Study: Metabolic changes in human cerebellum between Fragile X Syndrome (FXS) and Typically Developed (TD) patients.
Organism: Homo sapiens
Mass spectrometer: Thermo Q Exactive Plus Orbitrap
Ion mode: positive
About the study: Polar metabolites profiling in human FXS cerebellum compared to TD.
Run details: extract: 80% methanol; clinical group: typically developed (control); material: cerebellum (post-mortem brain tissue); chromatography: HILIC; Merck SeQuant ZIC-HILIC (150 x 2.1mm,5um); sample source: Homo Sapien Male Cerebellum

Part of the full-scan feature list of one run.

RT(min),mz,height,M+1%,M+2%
14.34,183.186,2.3e4,-,-
14.34,154.913,2.2e4,-,-
14.34,666.467,2.2e4,-,-
14.36,153.102,3.3e4,-,-
14.36,258.206,3.0e4,-,-
14.36,182.190,2.9e4,-,-
14.36,536.165,2.4e4,-,-
14.36,98.060,2.4e4,-,-
14.36,130.050,2.3e4,-,-
14.39,196.876,2.5e4,-,-
14.39,336.310,2.3e4,-,-
14.39,169.122,2.1e4,-,-
14.41,88.079,4.1e4,-,-
14.41,162.983,3.8e4,-,-
14.41,119.090,3.1e4,-,-
14.41,211.169,2.5e4,-,-
14.41,246.170,2.3e4,-,-
14.41,256.175,2.3e4,-,-
14.41,182.118,2.2e4,-,-
14.41,96.064,2.1e4,-,-
14.44,308.279,2.6e4,-,-
14.44,251.200,2.2e4,-,-
14.46,114.092,3.2e5,7,-
14.46,134.081,8.2e4,-,-
14.46,102.055,2.4e4,-,-
14.46,225.185,2.1e4,-,-
14.49,120.102,3.6e4,-,-
14.51,140.971,3.4e4,-,-
14.51,139.087,2.8e4,-,-
14.51,149.096,2.6e4,-,-
14.51,164.092,2.6e4,-,-
14.51,308.007,2.3e4,-,-
14.53,158.992,3.5e4,-,-
14.53,126.078,2.7e4,-,-
14.53,160.116,2.4e4,-,-
14.56,126.066,2.5e4,-,-
14.56,256.263,2.4e4,-,-
14.56,309.041,2.4e4,-,-
14.56,219.027,2.3e4,-,-
14.56,138.055,2.2e4,-,-
14.58,183.186,2.1e4,-,-
14.61,74.095,6.6e4,-,-
14.61,304.175,3.0e4,-,-
14.61,174.112,2.8e4,-,-
14.61,217.993,2.7e4,-,-
14.61,94.066,2.5e4,-,-
14.61,420.331,2.2e4,-,-
14.63,180.138,2.7e4,-,-
14.63,184.133,2.2e4,-,-
14.66,212.085,6.6e4,-,-
14.66,239.128,2.8e4,-,-
14.66,255.232,2.6e4,-,-
14.66,285.181,2.2e4,-,-
14.66,174.149,2.1e4,-,-
14.68,138.091,2.8e4,-,-
14.68,123.080,2.4e4,-,-
14.70,74.103,3.2e4,-,-
14.70,98.985,3.1e4,-,-
14.70,211.169,2.6e4,-,-
14.70,159.157,2.5e4,-,-
14.70,365.105,2.5e4,-,-
14.70,97.065,2.4e4,-,-
14.73,256.916,4.0e4,-,-
14.73,239.106,2.8e4,-,-
14.73,353.207,2.5e4,-,-
14.73,140.082,2.5e4,-,-
14.73,437.345,2.4e4,-,-
14.73,154.913,2.3e4,-,-
14.75,255.195,2.8e4,-,-
14.75,244.227,2.5e4,-,-
14.75,169.086,2.1e4,-,-
14.78,134.081,6.8e4,-,-
14.78,147.085,2.7e4,-,-
14.78,182.190,2.4e4,-,-
14.80,160.108,2.7e4,-,-
14.80,107.086,2.3e4,-,-
14.82,132.089,3.3e4,-,-
14.82,180.903,3.1e4,-,-
14.82,239.128,2.8e4,-,-
14.82,214.981,2.7e4,-,-
14.85,308.279,2.7e4,-,-
14.85,182.009,2.5e4,-,-
14.85,536.165,2.3e4,-,-
14.87,134.081,6.4e4,-,-
14.87,250.927,4.7e4,-,-
14.87,119.957,3.3e4,-,-
14.87,172.112,2.9e4,-,-
14.87,100.040,2.9e4,-,-
14.87,119.090,2.3e4,-,-
14.90,89.073,2.7e4,-,-
14.90,258.170,2.6e4,-,-
14.90,147.076,2.1e4,-,-
14.90,246.170,2.0e4,-,-
14.92,212.105,5.2e4,-,-
14.92,278.898,3.1e4,-,-
14.92,237.185,2.6e4,-,-
14.92,133.086,2.2e4,-,-
14.95,82.014,2.8e4,-,-
14.97,139.050,3.8e4,-,-
14.97,309.041,3.5e4,-,-
14.97,325.220,3.4e4,-,-
14.97,198.149,3.2e4,-,-
14.97,284.961,3.0e4,-,-
14.97,286.958,2.7e4,-,-
14.97,155.920,2.3e4,-,-
14.99,115.095,2.7e4,-,-
14.99,125.096,2.2e4,-,-
15.02,201.976,3.2e4,-,-
15.02,83.050,2.7e4,-,-
15.02,183.149,2.6e4,-,-
15.02,169.097,2.3e4,-,-
15.04,129.066,2.8e4,-,-
15.04,437.345,2.5e4,-,-
15.04,97.065,2.4e4,-,-
15.04,256.175,2.3e4,-,-
15.07,227.200,2.6e4,-,-
15.07,171.142,2.4e4,-,-
15.07,198.962,2.3e4,-,-
15.09,212.086,6.8e4,-,-
15.09,258.206,3.1e4,-,-
15.09,241.216,3.1e4,-,-
15.09,157.097,2.7e4,-,-
15.09,235.080,2.3e4,-,-
15.09,213.185,2.2e4,-,-
15.09,138.055,2.1e4,-,-
15.12,136.087,3.2e4,-,-
15.12,254.898,2.4e4,-,-
15.14,192.138,3.0e4,-,-
15.14,154.913,2.7e4,-,-
15.14,356.279,2.2e4,-,-
15.14,246.170,2.1e4,-,-
15.16,125.107,3.6e4,-,-
15.16,208.133,3.0e4,-,-
15.16,536.165,2.6e4,-,-
15.16,253.216,2.4e4,-,-
15.16,300.217,2.1e4,-,-
15.19,418.379,3.0e4,-,-
15.19,209.154,2.8e4,-,-
15.19,143.118,2.7e4,-,-
15.19,285.200,2.7e4,-,-
15.19,120.089,2.5e4,-,-
15.19,184.170,2.4e4,-,-
15.19,198.185,2.4e4,-,-
15.21,124.041,4.2e4,-,-
15.21,82.014,2.6e4,-,-
15.21,182.118,2.4e4,-,-
15.24,185.117,3.1e4,-,-
15.24,137.025,2.4e4,-,-
15.26,180.138,3.3e4,-,-
15.26,196.126,3.0e4,-,-
15.26,128.082,2.8e4,-,-
15.26,147.055,2.2e4,-,-
15.28,248.931,5.0e4,-,-
15.28,158.922,3.7e4,-,-
15.28,195.138,3.4e4,-,-
15.28,164.092,3.2e4,-,-
15.28,98.985,3.0e4,-,-
15.28,237.955,2.9e4,-,-
15.28,174.149,2.6e4,-,-
15.28,140.996,2.5e4,-,-
15.28,159.149,2.3e4,-,-
15.31,120.102,3.5e4,-,-
15.31,256.263,2.9e4,-,-
15.31,160.108,2.7e4,-,-
15.31,150.991,2.4e4,-,-
15.33,134.081,7.2e4,-,-
15.33,94.066,3.1e4,-,-
15.33,204.123,3.0e4,-,-
15.33,154.123,2.9e4,-,-
15.33,182.190,2.6e4,-,-
15.33,229.236,2.6e4,-,-
15.33,123.081,2.2e4,-,-
15.36,157.097,2.5e4,-,-
15.36,686.200,2.5e4,-,-
15.36,227.200,2.2e4,-,-
15.38,236.868,3.1e4,-,-
15.38,116.976,2.4e4,-,-
15.38,107.049,2.2e4,-,-
15.41,400.305,2.8e4,-,-
15.41,216.878,2.6e4,-,-
15.43,131.082,2.4e4,-,-
15.43,213.185,2.2e4,-,-
15.43,197.017,2.2e4,-,-
15.45,201.112,2.5e4,-,-
15.45,144.066,2.1e4,-,-
15.48,134.081,6.5e4,-,-
15.48,83.050,2.9e4,-,-
15.48,200.201,2.7e4,-,-
15.48,184.170,2.7e4,-,-
15.48,119.090,2.6e4,-,-
15.48,285.181,2.6e4,-,-
15.48,126.066,2.3e4,-,-
15.50,255.195,3.0e4,-,-
15.50,278.898,2.7e4,-,-
15.50,123.081,2.5e4,-,-
15.50,336.310,2.4e4,-,-
15.50,155.920,2.4e4,-,-
15.53,227.200,2.5e4,-,-
15.53,157.097,2.5e4,-,-
15.53,237.944,2.4e4,-,-
15.55,149.023,3.5e5,-,-
15.55,212.105,5.6e4,-,-
15.55,156.158,2.9e4,-,-
15.55,308.279,2.6e4,-,-
15.55,155.047,2.4e4,-,-
15.55,244.227,2.4e4,-,-
15.55,213.112,2.2e4,-,-
15.55,239.106,2.1e4,-,-
15.55,173.128,2.0e4,-,-
15.60,212.085,7.0e4,-,-
15.60,206.067,3.5e4,-,-
15.60,90.055,2.8e4,-,-
15.60,182.009,2.6e4,-,-
15.60,226.180,2.3e4,-,-
15.60,212.109,2.2e4,-,-
15.62,160.116,2.8e4,-,-
15.62,136.912,2.4e4,-,-
15.62,169.086,2.4e4,-,-
15.65,238.952,2.3e4,-,-
15.65,185.128,2.1e4,-,-
15.67,183.186,2.5e4,-,-
15.67,156.918,2.5e4,-,-
15.70,124.041,3.8e4,-,-
15.70,124.112,3.4e4,-,-
15.70,198.149,2.4e4,-,-
15.72,147.085,2.7e4,-,-
15.72,198.185,2.6e4,-,-
15.72,132.981,2.5e4,-,-
15.72,256.175,2.3e4,-,-
15.74,272.222,2.5e4,-,-
15.74,223.169,2.5e4,-,-
15.74,159.157,2.5e4,-,-
15.74,107.086,2.3e4,-,-
15.77,82.014,2.6e4,-,-
15.77,164.092,2.6e4,-,-
15.77,138.055,2.5e4,-,-
15.79,112.018,3.5e4,-,-
15.79,197.154,3.2e4,-,-
15.79,230.139,3.2e4,-,-
15.79,119.090,2.5e4,-,-
15.82,437.345,3.0e4,-,-
15.82,136.087,2.8e4,-,-
15.82,220.170,2.2e4,-,-
15.87,316.284,2.8e4,-,-
15.87,188.107,2.6e4,-,-
15.87,253.180,2.6e4,-,-
15.89,206.139,3.6e4,-,-
15.89,124.041,3.6e4,-,-
15.89,197.117,2.0e4,-,-
15.91,91.030,2.5e4,-,-
15.91,224.958,2.4e4,-,-
15.94,157.086,2.7e4,-,-
15.94,169.122,2.3e4,-,-
15.96,73.077,3.0e4,-,-
15.96,184.133,2.8e4,-,-
15.96,258.939,2.3e4,-,-
15.99,74.098,1.4e5,-,-
15.99,212.106,6.3e4,-,-
15.99,246.170,2.6e4,-,-
15.99,204.123,2.1e4,-,-
16.01,212.085,7.1e4,-,-
16.01,211.133,2.4e4,-,-
16.01,622.442,2.1e4,-,-
16.01,83.050,2.1e4,-,-
16.03,89.073,3.0e4,-,-
16.03,536.165,2.8e4,-,-
16.03,137.025,2.8e4,-,-
16.03,174.149,2.4e4,-,-
16.03,147.085,2.2e4,-,-
16.06,286.958,3.0e4,-,-
16.06,237.944,2.4e4,-,-
16.06,196.876,2.3e4,-,-
16.08,107.049,3.2e4,-,-
16.08,94.066,2.4e4,-,-
16.08,251.200,2.4e4,-,-
16.11,122.006,3.1e4,-,-
16.11,122.077,2.7e4,-,-
16.11,171.101,2.5e4,-,-
16.11,225.185,2.2e4,-,-
16.13,229.236,2.6e4,-,-
16.13,98.060,2.5e4,-,-
16.16,147.055,2.7e4,-,-
16.16,832.239,2.6e4,-,-
16.18,325.220,3.3e4,-,-
16.18,144.066,2.3e4,-,-
16.20,182.009,3.1e4,-,-
16.20,138.055,2.4e4,-,-
16.23,139.050,3.2e4,-,-
16.23,223.169,2.6e4,-,-
16.23,200.201,2.4e4,-,-
16.28,182.897,2.3e4,-,-
16.33,122.086,2.4e4,-,-
